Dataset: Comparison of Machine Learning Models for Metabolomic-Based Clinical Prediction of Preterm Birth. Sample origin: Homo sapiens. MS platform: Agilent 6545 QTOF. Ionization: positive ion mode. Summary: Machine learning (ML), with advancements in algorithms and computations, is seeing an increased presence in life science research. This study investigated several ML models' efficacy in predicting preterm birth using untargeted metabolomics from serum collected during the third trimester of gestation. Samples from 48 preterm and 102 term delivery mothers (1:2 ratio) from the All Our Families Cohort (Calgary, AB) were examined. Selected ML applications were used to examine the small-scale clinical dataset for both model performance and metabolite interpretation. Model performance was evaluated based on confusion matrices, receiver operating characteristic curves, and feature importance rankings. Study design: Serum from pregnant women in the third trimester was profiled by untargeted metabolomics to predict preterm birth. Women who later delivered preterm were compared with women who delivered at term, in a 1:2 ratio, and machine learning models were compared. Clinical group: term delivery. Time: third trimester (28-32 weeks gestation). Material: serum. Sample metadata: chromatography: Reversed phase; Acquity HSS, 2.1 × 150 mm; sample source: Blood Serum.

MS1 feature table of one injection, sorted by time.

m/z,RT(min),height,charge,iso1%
345.203,8.69,1.2e3,-,-
425.261,8.69,1.1e3,-,-
237.184,8.69,4.5e2,-,-
571.355,8.69,8.9e2,2,69
475.286,8.69,4.7e2,-,-
549.843,8.70,6.0e2,-,-
435.234,8.71,5.8e2,-,-
258.279,8.71,5.6e2,-,-
517.276,8.71,7.8e2,-,-
277.141,8.71,4.5e2,-,-
245.151,8.72,4.8e2,-,-
324.216,8.73,9.9e2,-,-
179.107,8.73,7.6e2,-,-
363.177,8.74,2.3e3,1,21
304.299,8.74,1.0e3,-,-
664.423,8.74,1.0e3,-,-
527.329,8.74,9.5e2,-,-
84.959,8.75,2.1e3,-,-
235.166,8.75,1.7e3,-,-
195.583,8.75,9.9e2,2,33
425.763,8.75,4.6e2,-,-
276.193,8.75,3.2e3,-,-
188.070,8.75,6.6e2,-,-
403.749,8.75,5.7e2,-,-
254.212,8.75,5.0e2,-,-
88.509,8.75,4.7e2,-,-
527.830,8.77,6.0e2,-,-
403.248,8.78,1.4e3,-,-
381.234,8.78,1.2e3,2,44
505.817,8.78,4.7e2,-,-
329.229,8.79,1.2e3,-,-
400.770,8.79,4.4e2,-,-
297.203,8.80,4.5e2,-,-
386.252,8.80,8.3e2,-,-
313.164,8.80,6.0e2,-,-
167.078,8.80,5.4e2,-,-
238.149,8.80,4.7e2,-,-
407.182,8.81,9.6e2,-,-
468.307,8.81,8.8e2,-,-
505.317,8.81,7.7e2,-,-
295.152,8.81,7.3e2,-,-
351.215,8.81,7.3e2,-,-
739.479,8.81,7.1e2,1,38
431.261,8.81,6.4e2,-,-
426.299,8.82,4.3e2,-,-
453.245,8.83,1.9e3,1,21
357.203,8.83,1.2e3,-,-
347.218,8.83,4.6e2,-,-
269.172,8.83,8.9e2,-,-
331.142,8.83,7.1e2,-,-
283.129,8.83,5.3e2,-,-
359.221,8.83,5.0e2,-,-
163.586,8.84,1.5e3,-,-
695.453,8.84,1.5e3,1,34
387.192,8.85,2.5e3,1,23
339.213,8.85,2.2e3,1,22
160.562,8.85,1.7e3,-,-
181.076,8.85,1.3e3,-,-
285.107,8.85,7.3e2,-,-
483.302,8.85,6.3e2,-,-
233.587,8.85,5.7e2,-,-
432.252,8.85,5.3e2,-,-
234.148,8.86,8.2e2,-,-
319.187,8.87,1.3e3,-,-
646.472,8.88,4.5e2,-,-
651.428,8.89,2.5e3,1,31
235.130,8.90,5.8e2,-,-
323.146,8.90,1.8e3,-,-
267.193,8.90,6.4e2,-,-
449.213,8.91,5.9e2,-,-
241.119,8.91,4.8e2,-,-
351.177,8.91,4.4e2,-,-
251.198,8.92,2.0e3,1,16
296.161,8.92,1.1e3,-,-
363.177,8.92,7.0e2,-,-
283.163,8.92,6.4e2,-,-
317.172,8.92,4.4e2,-,-
247.167,8.93,2.3e3,1,18
291.192,8.93,5.6e2,-,-
325.163,8.93,5.6e2,-,-
267.157,8.93,5.6e2,-,-
375.213,8.93,4.6e2,-,-
271.086,8.93,3.3e3,1,13
285.107,8.93,2.7e3,-,-
289.138,8.93,9.9e2,-,-
295.110,8.93,6.0e2,-,-
355.213,8.93,4.9e2,-,-
276.195,8.93,4.6e2,-,-
411.206,8.94,2.7e3,1,21
238.111,8.94,1.3e3,-,-
299.080,8.94,9.3e2,-,-
285.146,8.94,9.1e2,-,-
243.090,8.94,7.9e2,-,-
313.234,8.94,7.0e2,-,-
102.970,8.94,6.8e2,-,-
306.206,8.94,6.4e2,-,-
216.923,8.94,4.7e2,-,-
226.951,8.94,1.6e3,-,-
90.976,8.94,1.3e3,-,-
203.102,8.94,9.8e2,-,-
297.110,8.94,9.8e2,-,-
197.085,8.94,7.5e2,-,-
215.095,8.94,7.1e2,-,-
425.251,8.94,6.8e2,-,-
254.083,8.94,6.1e2,-,-
405.224,8.94,4.9e2,-,-
324.216,8.94,4.7e2,-,-
357.202,8.95,1.1e3,-,-
333.167,8.95,6.9e2,-,-
331.149,8.95,4.8e2,-,-
281.208,8.95,1.4e3,-,-
425.214,8.95,1.2e3,-,-
644.402,8.95,4.8e2,2,68
140.068,8.96,9.5e2,-,-
380.255,8.96,8.8e2,-,-
497.271,8.96,6.8e2,-,-
602.446,8.96,6.2e2,-,-
622.388,8.96,5.9e2,-,-
297.145,8.96,5.1e2,-,-
92.503,8.96,4.8e2,-,-
263.161,8.96,4.5e2,-,-
319.150,8.96,4.9e2,-,-
249.182,8.96,4.6e2,-,-
645.322,8.96,4.6e2,-,-
209.190,8.97,1.5e3,-,-
191.179,8.97,6.8e2,-,-
256.227,8.97,5.3e2,-,-
542.333,8.98,5.5e2,-,-
520.321,8.98,7.8e2,-,-
303.192,8.98,6.7e2,-,-
261.146,8.99,8.1e2,-,-
395.230,8.99,1.8e3,1,26
494.253,8.99,7.1e2,-,-
354.202,8.99,6.4e2,-,-
514.315,8.99,5.5e2,1,51
188.144,9.00,1.5e3,-,-
119.086,9.00,7.5e2,-,-
851.394,9.00,5.9e2,-,-
285.203,9.01,6.2e2,-,-
253.631,9.02,2.0e3,2,21
498.308,9.02,9.9e2,-,-
187.586,9.02,6.9e2,-,-
520.822,9.02,4.4e2,-,-
490.289,9.03,2.4e3,1,25
295.189,9.03,1.3e3,-,-
255.193,9.03,1.1e3,-,-
558.419,9.03,6.8e2,-,-
309.204,9.03,4.3e2,-,-
186.185,9.04,1.7e3,-,-
297.240,9.04,8.8e2,-,-
321.202,9.04,5.9e2,-,-
141.590,9.04,4.5e2,-,-
498.810,9.04,6.0e2,-,-
495.830,9.04,5.0e2,-,-
271.130,9.05,4.4e2,-,-
476.295,9.05,1.6e3,1,18
248.169,9.06,4.6e2,-,-
600.375,9.06,5.8e2,-,-
224.143,9.07,2.1e3,1,17
619.401,9.07,8.0e2,1,43
239.162,9.07,6.8e2,-,-
122.096,9.08,1.8e3,-,-
121.088,9.08,1.4e3,-,-
212.200,9.08,6.3e2,-,-
473.817,9.08,6.3e2,-,-
134.096,9.08,5.2e2,-,-
183.175,9.08,6.3e2,-,-
96.960,9.08,4.6e2,-,-
198.186,9.09,6.3e2,-,-
275.161,9.10,1.1e3,-,-
578.362,9.10,5.8e2,-,-
476.796,9.10,7.1e2,-,-
239.143,9.10,4.5e2,-,-
454.282,9.11,2.0e3,2,46
547.344,9.11,9.9e2,1,30
451.804,9.11,7.1e2,-,-
91.007,9.11,9.3e2,-,-
405.223,9.11,7.9e2,-,-
292.190,9.11,5.8e2,-,-
251.163,9.12,1.1e3,-,-
276.195,9.13,1.4e3,1,23
556.349,9.13,5.5e2,-,-
514.393,9.14,7.3e2,-,-
307.224,9.14,1.1e3,-,-
198.601,9.15,4.7e2,-,-
432.268,9.15,2.3e3,-,-
429.791,9.15,7.7e2,2,53
255.156,9.16,6.1e2,-,-
329.207,9.16,8.4e2,-,-
293.208,9.16,6.2e2,-,-
518.323,9.17,2.9e3,-,-
432.770,9.17,1.2e3,2,29
278.639,9.17,8.8e2,-,-
540.305,9.17,8.8e2,-,-
335.161,9.17,3.3e3,1,18
235.166,9.20,1.3e3,-,-
470.367,9.20,5.7e2,-,-
242.618,9.20,4.6e2,-,-
517.171,9.21,2.8e3,1,23
542.323,9.21,1.1e3,1,35
722.464,9.21,6.0e2,-,-
534.336,9.21,5.6e2,-,-
324.141,9.21,1.4e3,-,-
365.171,9.21,1.4e3,1,21
242.117,9.22,1.6e3,-,-
337.234,9.22,1.1e3,-,-
427.268,9.22,7.8e2,-,-
462.305,9.22,6.2e2,-,-
445.278,9.22,2.0e3,1,23
797.521,9.22,8.0e2,-,-
407.778,9.22,6.9e2,-,-
249.146,9.22,6.0e2,-,-
483.226,9.22,5.8e2,-,-
489.242,9.22,5.2e2,-,-
319.187,9.24,8.1e2,-,-
410.256,9.25,2.5e3,2,43
311.218,9.25,4.5e2,-,-
593.367,9.25,7.0e2,2,55
278.175,9.26,6.3e2,-,-
571.856,9.27,5.8e2,-,-
153.591,9.27,4.8e2,-,-
317.171,9.27,4.6e2,-,-
753.495,9.27,1.4e3,-,-
244.226,9.27,5.8e2,-,-
272.258,9.28,5.7e2,-,-
265.177,9.28,4.5e2,-,-
186.185,9.28,9.9e2,-,-
754.498,9.29,5.4e2,-,-
305.208,9.30,1.9e3,1,18
388.744,9.30,9.3e2,-,-
219.175,9.30,5.2e2,-,-
512.323,9.30,4.6e2,-,-
571.355,9.30,7.7e2,-,-
295.188,9.30,5.5e2,-,-
321.203,9.30,4.6e2,-,-
388.243,9.31,2.1e3,-,-
111.117,9.31,4.5e2,-,-
383.166,9.32,5.4e2,-,-
679.459,9.33,3.0e3,1,34
546.863,9.33,5.1e2,2,62
431.297,9.33,2.9e3,1,20
267.192,9.34,5.3e2,-,-
266.639,9.35,1.8e3,2,32
704.513,9.35,5.0e2,-,-
261.182,9.35,9.7e2,-,-
709.469,9.36,3.0e3,-,-
516.305,9.36,2.2e3,1,21
549.341,9.36,1.4e3,-,-
365.171,9.36,1.1e3,-,-
89.008,9.37,7.5e2,-,-
269.136,9.37,7.2e2,-,-
527.329,9.37,1.7e3,2,53
710.472,9.38,1.1e3,-,-
437.192,9.38,2.7e3,-,-
549.843,9.38,7.4e2,-,-
366.229,9.38,7.0e2,-,-
170.096,9.40,7.1e2,-,-
524.851,9.40,6.4e2,2,59
231.159,9.41,7.8e2,-,-
197.594,9.41,6.4e2,-,-
353.229,9.42,1.1e3,-,-
343.187,9.42,5.9e2,-,-
265.213,9.42,4.4e2,-,-
378.158,9.43,9.3e2,-,-
439.264,9.43,5.6e2,-,-
291.156,9.43,2.1e3,1,24
178.088,9.43,1.5e3,-,-
505.817,9.43,1.4e3,-,-
234.185,9.43,1.1e3,-,-
203.107,9.43,5.5e2,-,-
220.133,9.44,2.9e3,1,12
259.169,9.44,2.7e3,1,17
217.158,9.44,1.8e3,1,14
360.147,9.44,1.7e3,1,19
401.174,9.44,1.3e3,-,-
453.276,9.44,1.1e3,2,51
227.101,9.44,1.0e3,-,-
228.101,9.44,9.9e2,-,-
329.207,9.44,9.7e2,-,-
393.122,9.44,9.3e2,-,-
315.682,9.44,8.8e2,-,-
660.487,9.44,7.1e2,-,-
248.201,9.44,6.5e2,-,-
419.147,9.44,5.6e2,-,-
635.335,9.44,5.6e2,-,-
345.183,9.44,4.8e2,-,-
418.164,9.44,4.7e2,-,-
237.147,9.44,4.6e2,-,-
551.383,9.45,2.4e3,1,34
573.365,9.45,1.6e3,1,43
434.150,9.45,1.0e3,-,-
231.174,9.45,8.7e2,-,-
57.069,9.45,7.2e2,-,-
157.575,9.45,4.7e2,-,-
325.176,9.45,9.8e2,-,-
502.838,9.45,8.5e2,-,-
175.111,9.45,5.3e2,-,-
229.099,9.45,4.4e2,-,-
332.330,9.46,1.2e3,1,29
485.145,9.46,6.1e2,-,-
417.146,9.46,5.4e2,-,-
503.339,9.47,4.9e2,-,-
305.208,9.47,1.9e3,1,18
478.291,9.47,9.4e2,-,-
323.218,9.48,5.0e2,-,-
337.104,9.48,2.2e3,1,26
327.192,9.48,4.9e2,-,-
483.804,9.49,1.3e3,-,-
505.315,9.49,2.3e3,1,20
480.825,9.49,1.1e3,-,-
227.201,9.49,5.0e2,-,-
387.270,9.50,5.1e2,-,-
483.303,9.51,2.8e3,-,-
317.172,9.51,5.0e2,-,-
267.192,9.51,4.5e2,-,-
359.218,9.51,1.4e3,1,25
310.156,9.51,8.4e2,-,-
372.109,9.51,6.0e2,-,-
332.138,9.52,2.1e3,1,18
715.237,9.52,8.2e2,1,28
502.292,9.52,5.3e2,-,-
713.239,9.52,4.9e2,-,-
484.306,9.52,4.9e2,-,-
644.402,9.52,4.8e2,-,-
350.127,9.52,4.6e2,-,-
279.156,9.53,9.4e2,-,-
349.133,9.53,7.4e2,-,-
215.582,9.53,7.1e2,-,-
293.171,9.53,5.0e2,-,-
481.326,9.54,6.4e2,-,-
288.633,9.54,5.3e2,-,-
462.292,9.56,6.6e2,-,-
504.304,9.56,1.2e3,-,-
200.201,9.56,7.3e2,-,-
482.323,9.57,2.8e3,-,-
209.153,9.57,9.6e2,-,-
357.278,9.57,8.9e2,-,-
616.461,9.57,7.9e2,-,-
450.297,9.57,4.7e2,-,-
307.187,9.57,5.6e2,-,-
622.389,9.58,7.5e2,2,60
544.338,9.58,2.6e3,1,26
566.320,9.58,9.3e2,-,-
260.639,9.58,8.2e2,-,-
291.647,9.59,7.0e2,-,-
458.812,9.60,1.4e3,-,-
347.161,9.60,9.0e2,-,-
677.443,9.61,4.7e2,-,-
325.198,9.62,1.1e3,-,-
459.313,9.62,6.1e2,-,-
285.101,9.63,1.1e3,-,-
481.276,9.63,9.6e2,-,-
321.239,9.63,5.4e2,-,-
313.097,9.63,5.2e2,-,-
252.127,9.63,4.5e2,-,-
439.235,9.63,4.6e2,-,-
258.623,9.64,1.4e3,2,33
359.218,9.64,1.3e3,1,23
311.126,9.64,7.5e2,-,-
500.273,9.64,2.2e3,1,23
363.177,9.64,1.2e3,-,-
335.218,9.64,9.7e2,-,-
284.331,9.64,6.5e2,-,-
440.279,9.64,5.7e2,-,-
526.300,9.65,1.6e3,1,31
235.168,9.65,8.1e2,-,-
605.385,9.65,7.5e2,-,-
453.244,9.65,5.6e2,-,-
282.622,9.65,4.5e2,-,-
179.106,9.65,2.3e3,1,18
123.044,9.65,9.4e2,-,-
597.898,9.65,4.6e2,-,-
600.376,9.66,9.8e2,2,57
92.503,9.66,4.5e2,-,-
267.175,9.67,5.4e2,-,-
347.218,9.67,1.3e3,1,23
270.623,9.67,8.6e2,-,-
428.286,9.67,6.4e2,-,-
436.799,9.68,1.2e3,2,50
524.273,9.68,9.6e2,-,-
572.435,9.68,8.3e2,1,29
293.150,9.68,7.6e2,-,-
578.363,9.69,1.2e3,-,-
855.562,9.69,7.4e2,1,50
575.885,9.70,6.0e2,-,-
303.647,9.70,5.6e2,-,-
590.320,9.71,2.6e3,1,28
288.633,9.71,2.4e3,2,47
547.297,9.71,7.2e2,-,-
621.280,9.71,5.7e2,-,-
200.201,9.72,3.1e3,-,-
627.297,9.72,1.7e3,-,-
287.633,9.72,1.5e3,2,33
600.278,9.72,9.1e2,-,-
578.864,9.72,7.6e2,-,-
619.255,9.72,6.2e2,-,-
798.978,9.72,6.1e2,2,78
568.337,9.72,2.8e3,1,26
610.308,9.72,2.6e3,1,31
287.131,9.72,1.5e3,1,33
